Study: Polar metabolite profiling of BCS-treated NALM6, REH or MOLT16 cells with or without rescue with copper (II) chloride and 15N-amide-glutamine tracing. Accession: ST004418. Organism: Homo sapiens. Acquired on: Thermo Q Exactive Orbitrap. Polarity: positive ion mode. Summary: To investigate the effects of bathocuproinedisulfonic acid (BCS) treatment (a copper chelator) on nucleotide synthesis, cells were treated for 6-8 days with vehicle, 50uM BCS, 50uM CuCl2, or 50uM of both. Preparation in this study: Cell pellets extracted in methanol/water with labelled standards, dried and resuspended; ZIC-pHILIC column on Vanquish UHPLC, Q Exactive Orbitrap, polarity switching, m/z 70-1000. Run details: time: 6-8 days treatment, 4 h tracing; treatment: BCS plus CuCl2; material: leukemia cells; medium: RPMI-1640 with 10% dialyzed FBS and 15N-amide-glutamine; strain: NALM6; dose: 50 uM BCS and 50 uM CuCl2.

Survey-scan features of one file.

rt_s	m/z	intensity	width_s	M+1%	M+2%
1175	830.777	8.0e4	9	-	-
1175	673.800	7.7e4	6	-	-
1175	715.794	6.4e4	6	-	-
1177	228.195	1.7e5	46	-	-
1177	327.007	1.5e5	43	-	-
1177	816.782	1.1e5	12	-	-
1177	662.813	8.9e4	10	-	-
1177	820.730	7.2e4	8	-	-
1177	251.185	7.1e4	29	-	-
1177	776.761	6.9e4	6	-	-
1177	780.707	6.9e4	7	-	-
1177	684.792	6.9e4	7	-	-
1177	693.811	6.8e4	9	-	-
1177	944.724	6.5e4	7	-	-
1178	502.813	4.1e5	10	-	-
1178	568.783	3.7e5	10	-	-
1178	670.802	2.0e5	9	-	-
1178	608.802	1.9e5	9	-	-
1178	502.839	1.9e5	11	-	-
1178	586.820	1.8e5	10	-	-
1178	692.780	1.8e5	10	-	-
1178	674.742	1.7e5	10	-	-
1178	630.781	1.6e5	10	-	-
1178	652.765	1.6e5	9	-	-
1178	546.804	1.6e5	11	-	-
1178	714.763	1.4e5	10	-	-
1178	608.777	1.3e5	10	-	-
1178	732.800	1.3e5	10	-	-
1178	922.749	1.3e5	7	-	-
1178	838.760	1.2e5	7	-	-
1178	754.778	1.1e5	9	-	-
1178	900.766	9.9e4	7	-	-
1178	798.746	9.8e4	12	-	-
1178	736.746	9.4e4	10	-	-
1178	90.091	7.5e4	34	-	-
1178	842.707	6.9e4	7	-	-
1178	139.018	6.8e4	31	-	-
1180	462.820	8.1e5	11	-	-
1180	334.873	4.4e5	12	-	-
1180	418.855	2.9e5	11	-	-
1180	440.837	2.7e5	11	-	-
1180	524.821	2.2e5	9	-	-
1180	224.912	2.1e5	14	-	-
1180	480.856	1.7e5	12	-	-
1180	648.819	1.5e5	10	-	-
1180	268.901	1.5e5	12	-	-
1180	564.837	1.4e5	11	-	-
1180	646.756	1.3e5	9	-	-
1180	748.769	1.2e5	11	-	-
1180	542.858	1.2e5	12	-	-
1180	330.875	1.1e5	9	-	-
1180	228.909	1.1e5	17	-	-
1180	668.740	9.6e4	8	-	-
1180	436.840	9.1e4	10	-	-
1180	190.050	9.1e4	33	-	-
1180	111.055	9.0e4	36	-	-
1180	770.753	8.5e4	6	-	-
1180	709.786	7.8e4	8	-	-
1181	478.793	5.1e5	11	-	-
1181	584.757	2.5e5	9	-	-
1181	312.891	2.1e5	14	-	-
1181	144.922	1.4e5	17	-	-
1181	624.747	1.3e5	6	-	-
1181	686.772	1.3e5	8	-	-
1181	664.793	1.3e5	9	-	-
1181	602.794	1.3e5	11	-	-
1181	624.773	1.1e5	8	-	-
1181	708.755	1.1e5	8	-	-
1181	414.819	1.1e5	9	-	-
1181	562.775	1.0e5	8	-	-
1181	730.738	9.3e4	6	-	-
1181	690.717	8.8e4	9	-	-
1181	119.040	8.7e4	31	-	-
1181	706.692	8.6e4	8	-	-
1181	752.717	7.1e4	8	-	-
1181	198.149	6.6e4	33	-	-
1183	412.821	6.8e5	9	-	-
1183	518.787	2.5e5	9	-	-
1183	456.812	1.8e5	9	-	-
1183	534.761	1.6e5	9	-	-
1183	600.732	1.6e5	9	-	-
1183	540.795	1.2e5	8	-	-
1183	640.748	1.2e5	8	-	-
1183	374.826	1.2e5	11	-	-
1183	186.918	1.2e5	15	-	-
1183	684.710	1.1e5	6	-	-
1183	558.829	1.1e5	11	-	-
1183	580.812	9.7e4	9	-	-
1183	786.728	8.4e4	6	-	-
1183	746.714	7.5e4	8	-	-
1183	724.730	7.2e4	6	-	-
1184	494.768	3.7e5	11	-	-
1184	350.846	3.2e5	12	-	-
1184	308.855	2.5e5	11	-	-
1184	434.829	1.8e5	11	-	-
1184	472.786	1.6e5	11	-	-
1184	616.703	1.6e5	9	-	-
1184	164.067	1.5e5	34	-	-
1184	518.812	1.4e5	9	-	-
1184	496.831	1.3e5	11	-	-
1184	618.764	1.1e5	9	-	-
1184	130.050	1.0e5	36	-	-
1184	556.766	1.0e5	9	-	-
1184	678.701	9.9e4	9	-	-
1184	702.746	9.9e4	11	-	-
1184	412.846	9.2e4	11	-	-
1184	662.732	8.6e4	9	-	-
1184	680.762	8.0e4	11	-	-
1184	740.704	7.5e4	8	-	-
1184	764.745	7.4e4	6	-	-
1184	578.750	7.4e4	9	-	-
1184	762.683	7.1e4	6	-	-
1184	496.766	7.0e4	8	-	-
1184	700.686	7.0e4	9	-	-
1186	388.802	7.2e5	14	-	-
1186	428.795	4.3e5	12	-	-
1186	510.742	3.0e5	14	-	-
1186	450.803	1.7e5	12	-	-
1186	596.786	1.3e5	11	-	-
1186	574.803	1.3e5	14	-	-
1186	550.736	1.2e5	9	-	-
1186	534.787	1.2e5	9	-	-
1186	718.721	1.0e5	9	-	-
1186	696.738	1.0e5	11	-	-
1186	656.722	1.0e5	8	-	-
1186	430.793	1.0e5	11	-	-
1186	780.719	8.7e4	8	-	-
1186	594.724	8.4e4	8	-	-
1186	144.932	8.4e4	15	-	-
1186	196.938	7.2e4	21	-	-
1186	162.076	7.0e4	31	-	-
1186	694.677	6.8e4	17	-	-
1186	918.634	6.5e4	6	-	-
1187	143.040	2.3e5	34	-	-
1187	512.805	1.5e5	14	-	-
1187	612.757	1.4e5	11	-	-
1187	390.800	1.4e5	12	-	-
1187	488.760	1.4e5	14	-	-
1187	550.762	1.3e5	14	-	-
1187	160.893	1.3e5	18	-	-
1187	428.820	1.2e5	15	-	-
1187	632.676	1.1e5	9	-	-
1187	734.696	1.1e5	12	-	-
1187	634.739	9.0e4	12	-	-
1187	512.740	8.7e4	11	-	-
1187	572.741	7.5e4	9	-	-
1187	240.886	7.4e4	17	-	-
1187	818.677	7.4e4	8	-	-
1189	444.769	3.5e5	14	-	-
1189	366.820	2.8e5	17	-	-
1189	526.716	2.4e5	14	-	-
1189	80.954	2.3e5	21	-	-
1189	202.892	2.2e5	18	-	-
1189	650.714	1.3e5	11	-	-
1189	164.898	1.3e5	15	-	-
1189	160.894	1.3e5	15	-	-
1189	462.742	1.2e5	14	-	-
1189	712.712	1.1e5	14	-	-
1189	446.767	1.0e5	9	-	-
1189	528.714	9.4e4	12	-	-
1189	566.707	9.2e4	11	-	-
1189	588.716	8.7e4	15	-	-
1189	648.651	8.6e4	15	-	-
1189	688.667	8.3e4	14	-	-
1189	672.697	7.9e4	9	-	-
1189	610.695	7.7e4	11	-	-
1189	89.071	7.6e4	33	-	-
1189	772.648	7.6e4	8	-	-
1189	176.866	7.5e4	14	-	-
1189	834.652	7.3e4	14	-	-
1189	710.648	6.7e4	12	-	-
1190	135.081	7.4e5	322	-	-
1190	404.776	5.6e5	15	-	-
1190	324.829	3.0e5	15	-	-
1190	406.774	1.7e5	15	-	-
1190	328.865	1.3e5	15	-	-
1190	626.670	6.7e4	12	-	-
1192	460.744	2.6e5	15	-	-
1192	344.838	1.9e5	15	-	-
1192	444.795	1.8e5	14	-	-
1192	466.777	1.8e5	15	-	-
1192	590.778	1.4e5	15	-	-
1192	244.883	1.3e5	17	-	-
1192	666.688	1.3e5	12	-	-
1192	750.665	1.2e5	14	-	-
1192	239.139	9.9e4	36	-	-
1192	850.621	7.4e4	14	-	-
1192	828.644	6.8e4	11	-	-
1192	368.818	6.7e4	17	-	-
1193	382.794	4.2e5	14	-	-
1193	542.691	2.3e5	14	-	-
1193	504.735	1.8e5	14	-	-
1193	422.748	1.7e5	14	-	-
1193	528.779	1.5e5	15	-	-
1193	728.687	1.3e5	14	-	-
1193	664.625	8.3e4	12	-	-
1193	630.730	7.4e4	14	-	-
1193	812.669	7.3e4	17	-	-
1193	546.752	7.2e4	15	-	-
1193	238.891	7.2e4	15	-	-
